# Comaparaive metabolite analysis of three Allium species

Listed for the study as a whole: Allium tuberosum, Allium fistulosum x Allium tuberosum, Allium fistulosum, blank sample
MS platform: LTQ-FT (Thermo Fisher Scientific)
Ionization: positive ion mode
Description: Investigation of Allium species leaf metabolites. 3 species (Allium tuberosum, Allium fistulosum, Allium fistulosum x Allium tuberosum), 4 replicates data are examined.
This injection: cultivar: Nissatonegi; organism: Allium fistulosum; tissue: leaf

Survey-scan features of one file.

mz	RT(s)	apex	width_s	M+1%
415.056	1801	1.4e4	10	-
376.032	1805	2.3e4	78	-
269.811	1805	1.8e4	57	-
264.090	1806	3.4e4	59	-
415.017	1806	1.5e4	59	-
142.098	1806	1.2e4	14	-
811.435	1810	1.9e4	31	-
223.015	1810	1.2e4	16	-
818.913	1812	2.2e4	37	-
378.025	1818	2.7e4	120	-
818.411	1818	2.0e4	45	-
391.108	1818	1.4e4	18	-
377.041	1820	6.0e4	207	-
142.097	1820	4.1e4	16	-
266.232	1820	3.5e4	39	-
382.029	1822	1.7e4	37	-
195.087	1822	1.4e4	20	-
283.104	1822	1.2e4	65	-
628.210	1822	1.2e4	14	-
223.064	1824	4.8e4	41	-
579.118	1824	1.5e4	23	-
810.345	1824	1.4e4	35	-
582.055	1826	3.4e4	8	-
609.310	1826	1.2e4	21	-
609.069	1828	1.3e4	51	-
489.036	1830	1.4e4	14	-
142.097	1832	3.7e4	25	-
558.920	1834	3.8e4	17	-
506.098	1834	1.6e4	16	-
612.289	1834	1.3e4	14	-
819.418	1834	1.1e4	10	-
810.845	1836	2.1e4	14	-
625.274	1836	1.2e4	29	-
812.418	1838	2.3e4	105	-
419.190	1838	2.0e4	47	-
198.185	1838	1.5e4	10	-
224.008	1838	1.4e4	37	-
381.018	1840	1.3e4	12	-
540.612	1842	5.8e4	88	-
243.071	1842	4.2e4	47	-
